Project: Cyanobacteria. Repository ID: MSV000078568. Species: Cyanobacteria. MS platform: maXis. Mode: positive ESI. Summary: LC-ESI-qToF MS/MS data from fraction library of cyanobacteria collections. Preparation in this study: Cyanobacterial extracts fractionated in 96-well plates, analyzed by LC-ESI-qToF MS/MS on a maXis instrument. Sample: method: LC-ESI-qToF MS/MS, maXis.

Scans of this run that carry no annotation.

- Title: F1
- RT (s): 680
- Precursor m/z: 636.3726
189.1444/16%
226.9510/100%
283.2654/29%
285.1436/18%
294.9388/19%
362.9258/83%
396.2183/30%
398.2397/23%
414.3885/18%
430.9110/70%
494.5656/22%
498.8942/27%
540.3596/17%
553.2905/22%
579.7288/17%
592.5992/17%
634.3968/17%
634.4738/26%

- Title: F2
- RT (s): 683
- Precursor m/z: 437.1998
109.0995/52%
187.2177/46%
211.1034/53%
216.9156/41%
232.9776/75%
235.1641/43%
263.1273/41%
270.3177/40%
300.9625/48%
315.1598/52%
317.2223/41%
371.1677/54%
372.1675/44%
375.2637/55%
381.1680/43%
402.2560/48%
420.3025/42%
434.2915/100%

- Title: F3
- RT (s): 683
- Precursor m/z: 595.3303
138.0699/88%
267.1638/83%
269.1055/86%
283.3258/73%
310.9182/76%
327.2757/80%
375.0132/94%
377.1816/76%
389.8634/74%
464.8812/80%
469.2411/74%
526.2930/74%
527.2094/73%
592.6432/100%
593.3201/100%
593.3658/97%
593.4574/80%
593.8123/91%

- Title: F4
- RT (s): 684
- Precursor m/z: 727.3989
167.1209/36%
217.1325/39%
226.9551/33%
245.0783/43%
252.8716/44%
253.8800/35%
373.2785/35%
413.1342/36%
420.9309/35%
592.9241/39%
685.4344/100%
686.4402/63%
687.4476/37%
724.4570/33%
724.5573/38%
724.6712/33%
725.0020/35%
725.4090/44%

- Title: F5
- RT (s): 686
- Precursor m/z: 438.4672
127.1146/29%
165.0107/42%
211.0310/30%
212.2351/39%
216.9214/30%
217.0414/34%
243.2502/29%
243.9551/34%
315.1172/32%
319.1349/42%
321.1462/32%
353.1156/37%
357.1471/31%
369.1910/33%
371.1615/100%
389.1682/41%
435.7451/38%
436.7383/33%

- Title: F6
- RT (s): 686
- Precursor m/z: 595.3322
137.0594/30%
184.8865/53%
200.1040/34%
226.9510/76%
256.2725/30%
257.1076/35%
294.9337/48%
311.3040/30%
376.1851/28%
380.2788/36%
423.1909/30%
525.2806/100%
526.2852/29%
552.6987/30%
575.5401/34%
592.4084/36%
592.6201/28%
593.3151/72%

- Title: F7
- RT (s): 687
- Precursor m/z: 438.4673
141.1258/48%
155.0754/61%
204.0781/47%
233.9851/42%
243.1110/41%
263.2018/44%
307.2320/39%
357.1429/46%
368.1527/41%
371.1613/100%
371.9723/45%
374.1703/49%
374.2858/41%
396.2062/41%
407.2357/48%
415.2929/44%
435.3349/39%
436.3151/54%

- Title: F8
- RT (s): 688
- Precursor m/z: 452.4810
109.0976/74%
127.1462/77%
160.1179/66%
182.9038/69%
197.0792/64%
197.9992/66%
198.1084/63%
221.0612/70%
229.2345/66%
256.2570/73%
263.1954/80%
282.9612/60%
353.1312/76%
386.9937/61%
413.2661/64%
436.8347/69%
450.1865/100%
450.2889/66%

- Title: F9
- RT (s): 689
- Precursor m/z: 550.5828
130.1605/85%
150.1306/78%
208.1110/46%
227.0679/45%
282.3110/78%
283.3128/68%
295.3017/42%
296.3297/47%
298.3469/70%
333.1946/51%
406.7140/42%
441.2913/67%
482.2715/62%
536.5012/45%
547.5806/44%
548.4016/61%
548.5794/100%
548.6165/80%

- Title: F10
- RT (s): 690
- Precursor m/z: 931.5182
430.9065/11%
495.5678/14%
503.2407/33%
504.2414/15%
520.2429/11%
522.2530/12%
537.2262/26%
565.2426/65%
566.2587/21%
593.2737/94%
594.2795/33%
607.2518/22%
608.2587/15%
613.2389/15%
653.2947/100%
654.2971/38%
659.2812/15%
800.5613/16%

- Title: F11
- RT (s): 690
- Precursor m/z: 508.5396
226.9681/19%
227.2020/18%
254.2790/44%
255.3048/18%
285.3313/18%
286.3067/22%
347.0289/20%
371.1081/24%
371.1706/20%
437.2866/22%
438.2398/28%
439.1466/18%
441.2904/100%
442.2892/18%
469.3265/57%
505.3191/18%
505.5218/26%
506.4980/20%

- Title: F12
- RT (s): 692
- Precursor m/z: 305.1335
129.9883/83%
174.9651/73%
287.1459/75%
289.1553/100%
303.1370/46%

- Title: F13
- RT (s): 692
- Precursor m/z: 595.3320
91.9329/69%
158.9644/66%
164.9314/56%
165.1410/67%
211.1003/59%
243.1136/53%
265.9661/61%
283.2618/54%
305.1459/60%
326.0599/52%
362.9309/54%
525.2872/100%
555.3209/52%
557.5595/51%
592.8895/57%
593.2750/64%
593.3674/79%
593.8027/54%

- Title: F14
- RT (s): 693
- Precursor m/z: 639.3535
122.0957/53%
125.1350/45%
226.9507/51%
255.2386/48%
283.2641/92%
311.2997/82%
315.1810/52%
360.2964/45%
362.9246/79%
371.1595/50%
381.1952/44%
442.2943/46%
469.9352/46%
475.2377/55%
569.3058/55%
637.3363/74%
637.3768/73%
637.8522/100%

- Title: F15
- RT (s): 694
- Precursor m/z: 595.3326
158.9631/100%
226.9580/31%
231.0785/28%
259.8875/28%
294.9463/29%
300.9763/30%
331.1671/28%
385.2144/37%
388.9447/29%
412.2289/30%
525.2924/31%
592.4880/37%
592.6550/31%
593.3280/48%
593.4651/34%
593.5042/36%
593.6365/35%
593.8182/42%

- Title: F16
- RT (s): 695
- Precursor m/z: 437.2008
122.1089/48%
128.9516/43%
130.1586/41%
130.9610/43%
172.1138/39%
184.8974/33%
210.1967/40%
218.9892/39%
232.9741/37%
301.2213/41%
315.1668/34%
320.8579/36%
371.1599/100%
374.2506/38%
417.3545/37%
435.2182/36%
435.2969/47%
435.3508/42%

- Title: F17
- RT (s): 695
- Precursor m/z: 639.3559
133.0893/36%
158.9676/35%
226.9566/41%
232.9796/34%
243.9458/53%
257.1827/31%
270.2522/33%
310.3080/31%
311.2896/34%
363.9308/53%
371.1702/54%
379.9259/36%
430.9410/35%
436.9367/37%
636.3621/35%
637.3350/98%
637.3818/33%
637.8442/100%

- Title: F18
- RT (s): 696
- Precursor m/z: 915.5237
226.9515/13%
494.5632/25%
495.5674/27%
531.2359/32%
532.2425/12%
534.2604/26%
535.2346/13%
559.2322/35%
560.2322/12%
577.2803/34%
578.2839/14%
579.2754/14%
590.2424/14%
591.2587/100%
592.2618/59%
593.2654/20%
637.3027/45%
911.6634/12%

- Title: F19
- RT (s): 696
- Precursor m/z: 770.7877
90.9758/21%
158.9625/60%
226.9524/100%
282.9571/21%
301.2416/18%
356.2852/18%
362.9198/23%
395.9201/19%
430.9180/38%
431.8988/25%
432.3749/19%
494.5725/30%
566.8845/37%
634.4148/64%
634.8702/30%
704.4648/18%
729.3102/18%
767.4637/22%

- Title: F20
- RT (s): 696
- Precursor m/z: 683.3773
150.1315/76%
214.1842/77%
242.9212/97%
263.1682/76%
275.1306/79%
311.2922/100%
334.1494/79%
341.0253/71%
371.3614/77%
375.3363/74%
430.9045/74%
447.9055/87%
461.0577/95%
504.9324/76%
611.4162/82%
639.3914/79%
680.5978/98%
681.3858/82%

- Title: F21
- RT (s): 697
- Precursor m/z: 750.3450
165.0975/13%
214.1492/10%
226.9499/23%
391.0855/10%
430.9050/14%
447.8979/12%
518.3337/10%
666.4454/11%
683.4296/10%
693.3584/10%
694.3472/16%
709.3782/100%
710.3806/58%
711.3787/63%
712.3815/27%
746.8429/10%
747.4694/12%
747.8377/11%

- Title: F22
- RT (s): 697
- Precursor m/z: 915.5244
494.5634/69%
495.5702/21%
496.5735/13%
523.5967/9%
531.2416/17%
532.2415/10%
533.2465/8%
559.2392/14%
560.2355/11%
577.2797/19%
578.2772/18%
579.2764/9%
590.2498/8%
591.2601/100%
592.2599/43%
637.2984/25%
638.3114/20%
869.5554/8%

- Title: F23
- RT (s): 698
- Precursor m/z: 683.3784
136.1084/31%
147.0794/31%
150.1279/34%
226.9509/74%
265.1391/32%
299.0120/34%
330.1975/35%
379.9492/34%
446.8877/34%
478.4612/31%
602.2815/33%
618.5612/36%
648.9104/31%
661.9752/30%
680.4236/33%
680.6922/34%
681.3853/100%
681.6339/35%

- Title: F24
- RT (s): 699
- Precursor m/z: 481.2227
122.9612/11%
127.1505/12%
133.0917/13%
256.2710/14%
272.2314/10%
312.0890/11%
343.1011/12%
350.3137/11%
366.2117/12%
385.2339/12%
400.0325/10%
405.3264/11%
410.1915/12%
415.2437/11%
441.2947/100%
442.2992/35%
475.3158/13%
479.3409/14%

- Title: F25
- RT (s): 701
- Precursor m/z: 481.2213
158.9615/12%
226.2525/13%
226.9593/13%
243.9331/17%
268.3093/16%
303.1819/17%
343.1300/13%
367.3771/13%
415.2593/18%
433.2854/15%
441.2949/100%
442.2976/38%
443.3151/13%
454.3072/14%
478.2428/13%
479.2537/18%
479.3233/17%
479.3774/17%

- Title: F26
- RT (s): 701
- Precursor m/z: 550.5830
131.1613/43%
139.0696/41%
158.9646/44%
237.1847/42%
254.2859/80%
258.9673/43%
298.3549/59%
299.3522/42%
331.2064/40%
372.3473/42%
464.5207/41%
465.2408/55%
467.1610/42%
481.2611/100%
482.2775/49%
548.4204/50%
548.4966/95%
548.8508/42%

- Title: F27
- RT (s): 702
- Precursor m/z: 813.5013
534.2616/34%
535.2700/100%
536.2714/30%
537.2749/7%

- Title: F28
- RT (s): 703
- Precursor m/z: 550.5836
141.0568/53%
150.1300/41%
156.0823/73%
177.1109/46%
185.1513/45%
226.2523/42%
240.1443/60%
262.1561/44%
268.2982/100%
282.3121/65%
294.2825/53%
298.3420/85%
336.2289/43%
448.8992/61%
464.5119/58%
482.2608/55%
492.5391/84%
548.5892/79%

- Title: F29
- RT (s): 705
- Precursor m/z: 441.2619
112.0341/49%
153.0841/59%
159.1167/61%
173.1064/68%
183.0967/46%
189.0152/52%
190.1438/52%
228.9594/66%
275.1102/48%
286.3130/49%
288.2554/61%
315.0456/67%
316.1519/51%
348.9248/61%
357.1787/50%
371.1612/59%
439.3436/51%
439.5068/100%

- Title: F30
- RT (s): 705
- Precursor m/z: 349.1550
130.1195/43%
222.1203/46%
238.8939/51%
346.1579/57%
347.1692/100%
347.2556/64%

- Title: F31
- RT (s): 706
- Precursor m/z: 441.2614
129.0916/42%
157.1781/44%
197.2016/43%
198.9966/40%
218.9124/45%
234.9900/43%
262.9689/39%
305.2468/39%
315.1595/43%
317.2047/40%
354.1331/39%
371.2466/40%
411.2475/51%
438.2358/47%
438.5002/100%
439.2367/57%
439.3342/44%
439.5048/75%

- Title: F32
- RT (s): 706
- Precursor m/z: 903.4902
226.9508/47%
362.9252/25%
492.2538/19%
494.5632/18%
503.2478/18%
520.2405/37%
521.2322/19%
575.2610/16%
593.2772/22%
606.2768/43%
607.2784/27%
621.3099/19%
623.2775/18%
634.8740/17%
635.2855/26%
770.8489/27%
823.5064/18%
901.5430/100%

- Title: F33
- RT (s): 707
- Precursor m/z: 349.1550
145.9618/65%
199.0976/67%
268.3062/100%
275.1637/78%
347.1257/80%
347.1899/67%
347.2177/72%
347.2582/85%

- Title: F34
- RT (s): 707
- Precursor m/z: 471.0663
116.0547/71%
172.1150/93%
212.2031/29%
217.1058/28%
231.9924/28%
245.0500/27%
265.9603/38%
270.0133/40%
295.1676/24%
395.2046/31%
428.2892/29%
443.9146/29%
468.3102/40%
468.5427/27%
468.7839/25%
469.2903/100%
469.3201/51%
469.3857/62%

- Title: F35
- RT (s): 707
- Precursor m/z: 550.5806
142.9370/41%
150.1229/60%
183.1106/47%
226.2736/42%
226.9513/46%
244.9410/42%
265.9570/41%
283.2618/48%
320.3230/41%
324.3736/42%
464.5204/59%
481.2573/100%
483.2616/44%
485.2766/50%
503.2531/43%
508.5482/52%
509.5596/47%
547.5928/86%

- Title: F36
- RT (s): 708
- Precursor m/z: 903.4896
158.9630/17%
226.9520/100%
362.9290/17%
460.2346/17%
482.5260/17%
519.2390/25%
519.2874/20%
521.2462/33%
548.2897/23%
566.8895/29%
606.2861/27%
607.2772/19%
624.2947/21%
625.2979/21%
634.8841/19%
702.8669/21%
851.5157/18%
901.5516/82%

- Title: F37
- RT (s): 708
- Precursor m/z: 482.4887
133.1035/32%
140.1634/30%
189.0164/29%
226.2485/77%
226.9512/47%
227.2091/29%
240.2720/29%
254.2833/57%
333.2313/29%
352.3881/32%
362.9268/32%
374.0862/27%
441.2981/100%
442.2953/35%
464.5111/28%
465.5278/35%
480.3008/29%
480.5486/47%

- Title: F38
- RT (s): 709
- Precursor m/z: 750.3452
709.3814/100%
710.3854/42%
711.3810/52%
712.3848/17%
713.3854/6%

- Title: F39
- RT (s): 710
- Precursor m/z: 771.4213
158.9637/51%
173.0813/19%
226.9525/100%
362.9254/42%
430.9102/85%
431.9190/21%
494.5625/21%
498.9037/57%
566.8920/56%
634.0370/17%
634.8768/78%
635.8740/19%
702.8486/29%
713.6285/21%
767.5624/24%
769.4839/28%
769.5328/19%
769.6196/23%

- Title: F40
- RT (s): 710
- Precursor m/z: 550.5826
197.9769/52%
215.0885/58%
268.3037/61%
282.3116/100%
426.1521/54%
426.2220/55%
441.3041/60%
481.2625/93%
482.2585/71%
507.5484/57%
508.5345/76%
509.6168/62%
518.3491/67%
532.3575/69%
547.4865/89%
547.5911/63%
548.5632/67%
548.5982/74%

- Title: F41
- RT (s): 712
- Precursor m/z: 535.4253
129.9839/51%
226.9539/100%
247.9867/31%
265.9630/39%
267.9710/31%
322.1527/31%
362.9215/56%
455.3116/31%
482.5435/47%
492.5418/31%
494.5155/35%
494.5794/34%
532.5610/54%
532.8547/61%
533.2614/85%
533.3654/69%
533.4634/39%
533.5722/86%

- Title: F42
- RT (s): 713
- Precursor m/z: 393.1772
149.1422/78%
158.1624/87%
158.9591/60%
175.9561/68%
177.0212/65%
189.0541/59%
195.1257/68%
226.9453/100%
233.9846/56%
243.9426/81%
390.2010/51%
391.1955/56%
391.2785/56%

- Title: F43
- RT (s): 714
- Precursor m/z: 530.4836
158.0924/54%
158.9588/45%
183.1026/57%
203.0472/42%
226.9519/90%
243.9768/62%
292.2626/46%
294.9250/43%
395.2239/47%
403.1739/61%
459.3039/50%
486.3570/42%
499.4533/84%
511.3820/47%
517.3289/50%
527.2864/65%
527.4252/77%
528.5483/100%

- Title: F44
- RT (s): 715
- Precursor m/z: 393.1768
139.0370/54%
151.9054/61%
158.9657/75%
226.9549/89%
256.9547/50%
331.1781/56%
389.1606/49%
390.2564/50%
391.1989/100%
391.2795/49%
391.3070/65%

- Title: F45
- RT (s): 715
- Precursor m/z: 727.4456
158.9656/60%
217.1029/80%
226.9505/43%
242.9278/35%
270.1836/39%
329.2511/39%
494.6014/39%
522.5920/35%
527.9040/37%
535.4722/55%
570.5588/38%
576.8443/38%
654.4541/39%
663.4468/48%
685.4310/100%
686.4353/61%
719.7630/37%
725.5870/40%

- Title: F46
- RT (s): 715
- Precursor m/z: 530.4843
136.1108/57%
158.9653/100%
184.8866/56%
226.9539/98%
261.9120/61%
319.2205/69%
357.1275/70%
362.9259/75%
391.3695/54%
448.7656/57%
479.2451/55%
482.3817/56%
495.2875/62%
497.3574/59%
512.3998/57%
527.2941/90%
527.5648/75%
528.5549/92%

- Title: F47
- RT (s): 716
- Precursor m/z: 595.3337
226.9567/24%
252.8923/23%
257.0858/19%
294.9414/25%
300.2730/20%
310.3120/21%
394.0510/21%
459.9022/22%
492.5577/18%
520.5844/23%
525.2939/38%
538.5908/22%
540.6151/20%
550.4898/23%
551.1762/22%
592.6320/36%
593.3275/100%
593.8201/29%

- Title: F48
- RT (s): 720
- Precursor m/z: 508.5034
127.0318/46%
188.1064/43%
215.1058/51%
256.2640/100%
257.2677/74%
284.2971/59%
304.9785/43%
405.1145/48%
417.2290/50%
437.2351/98%
439.1599/57%
441.2942/97%
442.2987/44%
469.3326/44%
471.1107/61%
476.2927/62%
505.5382/61%
506.5448/47%

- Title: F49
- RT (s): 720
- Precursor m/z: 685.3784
223.2169/10%
243.9430/9%
280.1736/9%
307.1273/11%
317.2155/10%
341.0371/11%
381.3199/8%
430.9127/8%
467.2568/9%
520.8156/8%
522.5924/12%
619.4133/15%
659.3576/8%
682.6892/9%
683.3669/9%
683.4344/100%
683.5482/9%
683.6177/12%

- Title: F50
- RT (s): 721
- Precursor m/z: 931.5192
158.9616/10%
208.9556/7%
503.2450/21%
520.2424/8%
521.2456/6%
537.2243/100%
538.2343/8%
565.2460/8%
566.2809/6%
593.2820/7%
607.2570/14%
613.2411/86%
614.2530/11%
653.2915/8%
654.2946/12%
659.2849/30%
693.2948/6%
862.4855/9%

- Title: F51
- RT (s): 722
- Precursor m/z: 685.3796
158.9613/10%
226.9478/13%
243.1765/10%
311.9359/17%
362.9265/15%
615.3311/18%
617.5114/10%
618.4080/31%
619.5480/11%
620.4432/11%
653.1967/10%
682.3684/10%
682.4524/13%
682.6361/12%
682.8911/10%
683.4338/100%
683.6033/17%
683.7288/14%

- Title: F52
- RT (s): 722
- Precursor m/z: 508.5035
133.0805/36%
189.1095/31%
238.0536/32%
238.2655/44%
240.2658/31%
256.2635/99%
284.2942/100%
326.3353/34%
355.2510/34%
371.1658/32%
437.2329/56%
441.2989/94%
442.3117/33%
471.1035/39%
505.3381/50%
505.3892/32%
506.2945/52%
506.5508/43%

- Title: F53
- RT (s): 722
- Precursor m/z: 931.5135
226.9531/19%
430.9168/9%
494.5652/9%
498.9172/7%
503.2465/34%
520.3625/7%
537.2261/100%
538.2250/15%
565.2426/8%
567.2432/7%
581.2220/8%
593.2783/16%
613.2418/37%
653.2912/12%
659.2838/48%
660.2896/13%
664.4681/8%
693.2962/11%

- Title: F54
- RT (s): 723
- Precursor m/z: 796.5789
121.0893/10%
130.1582/20%
134.0992/7%
136.1129/100%
137.1149/14%
158.9658/7%
226.9524/13%
313.2739/10%
320.1928/11%
447.9453/8%
540.4086/12%
558.4181/11%
660.4252/9%
660.4780/8%
662.4260/10%
664.4537/8%
727.4541/7%
793.5806/7%

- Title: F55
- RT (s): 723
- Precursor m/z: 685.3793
218.9213/11%
226.9473/12%
664.4578/16%
683.4313/100%
683.5968/12%

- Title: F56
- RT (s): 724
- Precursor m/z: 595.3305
137.1339/37%
140.9790/47%
156.0801/46%
226.2616/35%
226.9514/61%
227.1303/40%
256.9672/39%
260.1278/35%
287.3145/35%
294.9558/39%
370.0937/41%
464.5268/39%
469.2320/44%
562.4089/48%
578.4216/41%
591.8776/48%
593.3222/75%
593.8184/100%

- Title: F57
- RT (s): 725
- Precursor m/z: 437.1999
178.1007/72%
202.9911/63%
218.9219/56%
230.9881/64%
253.0632/65%
300.9720/59%
301.1770/59%
325.0700/60%
357.1619/76%
371.1615/100%
372.0108/59%
385.1799/53%
434.1031/49%
434.2316/67%
434.2896/51%
435.2101/53%

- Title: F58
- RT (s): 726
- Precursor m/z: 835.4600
158.9673/6%
171.0690/6%
173.0791/100%
176.1228/16%
226.9515/53%
294.9388/9%
362.9356/6%
430.9106/12%
557.2549/14%
559.2548/9%
566.8840/8%
637.4417/9%
685.4545/6%
702.8662/8%
703.8752/9%
772.4792/7%
831.6664/13%
832.6752/7%

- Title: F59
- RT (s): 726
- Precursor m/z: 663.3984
158.9635/14%
226.9529/21%
252.8798/14%
362.9290/29%
383.1405/31%
409.1999/13%
439.2056/66%
440.2057/25%
495.2647/100%
496.2672/58%
527.8777/13%
551.3283/25%
596.3895/15%
607.3885/79%
608.3960/26%
609.3885/14%
660.4240/25%
661.4350/25%

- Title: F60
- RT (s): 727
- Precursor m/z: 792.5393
126.1142/7%
130.1599/100%
136.1107/38%
226.9541/10%
228.1416/9%
320.8595/9%
353.3747/7%
449.3611/7%
463.2774/10%
463.7995/7%
558.4120/9%
559.4112/8%
617.5142/8%
660.4240/11%
664.4413/9%
720.8752/7%
727.4520/13%
783.4915/7%

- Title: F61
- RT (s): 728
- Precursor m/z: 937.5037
226.9529/5%
271.0787/7%
273.0918/7%
273.1657/4%
503.2448/6%
522.5936/13%
537.2245/100%
538.2274/37%
539.2287/12%
581.2100/5%
613.2396/55%
614.2416/24%
615.2430/8%
659.2824/45%
660.2842/17%
935.5519/6%

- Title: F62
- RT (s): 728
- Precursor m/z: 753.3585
158.9654/15%
226.9494/15%
236.9889/10%
317.1336/8%
362.9505/12%
430.9122/11%
521.4189/9%
545.3288/9%
609.4899/9%
674.4567/10%
685.4391/100%
686.4384/38%
686.5806/8%
709.3798/10%
710.3802/9%
726.4501/13%
751.0864/10%
751.4894/11%

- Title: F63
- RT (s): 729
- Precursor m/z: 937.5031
226.9508/11%
271.0774/8%
503.2522/5%
522.5959/11%
523.5950/10%
537.2253/100%
538.2312/34%
539.2324/11%
613.2405/46%
614.2442/19%
615.2489/4%
659.2823/37%
660.2897/14%
661.2840/4%
933.5648/6%
935.5549/6%

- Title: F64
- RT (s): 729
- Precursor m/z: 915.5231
257.0993/8%
258.1039/5%
503.2436/5%
515.2419/7%
531.2408/16%
549.2524/8%
559.2303/21%
560.2339/9%
577.2761/33%
578.2872/10%
590.2443/8%
591.2568/100%
592.2610/37%
593.2628/8%
637.2962/24%
638.2996/5%
869.5538/12%
870.5654/7%

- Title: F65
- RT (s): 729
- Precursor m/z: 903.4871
226.9501/59%
311.2869/13%
460.2196/11%
492.2518/11%
505.2273/14%
515.2543/11%
519.2595/11%
531.2220/11%
547.2669/27%
548.2758/16%
575.2628/100%
576.2690/22%
577.2821/12%
634.8735/17%
661.3004/48%
662.3014/27%
770.8617/12%
901.5620/12%

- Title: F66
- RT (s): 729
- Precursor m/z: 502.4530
106.9676/33%
158.9593/33%
162.0495/32%
185.8863/29%
226.9517/93%
259.9197/29%
278.2386/35%
300.9695/37%
306.3153/34%
320.8685/35%
364.9300/34%
365.0440/30%
368.9545/33%
437.2288/86%
457.2778/38%
458.9330/31%
500.3398/30%
500.5160/100%

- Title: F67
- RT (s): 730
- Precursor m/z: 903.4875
226.9522/41%
362.9289/16%
430.9115/20%
461.2274/10%
482.5264/22%
487.2484/17%
515.2415/23%
516.2485/13%
520.2440/18%
531.2443/11%
547.2678/44%
548.2648/27%
575.2665/100%
576.2686/53%
661.3032/60%
662.2987/27%
702.8542/11%
900.5974/12%

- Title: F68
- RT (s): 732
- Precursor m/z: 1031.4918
226.9527/37%
391.2164/11%
436.9595/11%
480.5033/12%
522.5942/100%
523.6033/41%
524.6003/11%
565.3109/10%
591.2596/35%
624.3937/10%
638.2875/10%
777.4268/14%
869.5567/15%
870.5632/13%
871.5457/13%
896.7914/12%
907.8443/10%
984.8097/11%

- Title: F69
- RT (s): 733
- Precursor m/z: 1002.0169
226.9492/31%
249.1538/8%
267.0927/8%
279.1229/8%
408.2240/8%
419.1862/7%
428.3561/8%
460.8839/8%
482.1464/8%
494.4383/7%
494.5682/31%
495.5724/17%
505.5689/7%
522.5981/100%
523.6005/37%
629.4561/7%
660.4363/8%
662.4728/7%

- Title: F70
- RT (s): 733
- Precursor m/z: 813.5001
150.1273/16%
507.2722/4%
534.2602/33%
535.2685/100%
536.2721/29%
537.2741/7%

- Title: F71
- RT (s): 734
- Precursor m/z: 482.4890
228.2378/7%
254.2841/6%
255.2865/5%
256.2635/15%
258.2780/4%
282.3146/4%
442.2975/5%
465.5250/5%
480.5125/100%
480.5873/5%

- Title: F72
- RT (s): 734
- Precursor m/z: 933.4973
537.2256/100%
538.2284/38%
605.2756/5%
606.2718/4%
613.2413/44%
614.2410/22%
615.2508/4%
659.2828/50%
660.2830/10%
691.3206/5%
931.5754/6%

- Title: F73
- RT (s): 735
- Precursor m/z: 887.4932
226.9521/19%
459.2157/30%
460.2140/18%
473.2329/27%
474.2391/20%
487.2454/20%
488.2524/14%
515.2429/51%
516.2454/25%
522.5853/14%
547.2664/34%
575.2614/100%
576.2637/60%
577.2698/14%
827.5460/23%
869.5507/16%
885.4774/34%
885.5457/42%

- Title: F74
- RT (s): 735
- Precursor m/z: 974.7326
226.9486/34%
294.9373/23%
315.2284/13%
320.1343/14%
362.9238/22%
430.9119/25%
447.9057/13%
469.3095/15%
494.5684/100%
495.5685/34%
497.3124/12%
498.8970/20%
702.8656/17%
774.3934/14%
837.4778/14%
838.8391/39%
970.7166/13%
971.6928/26%
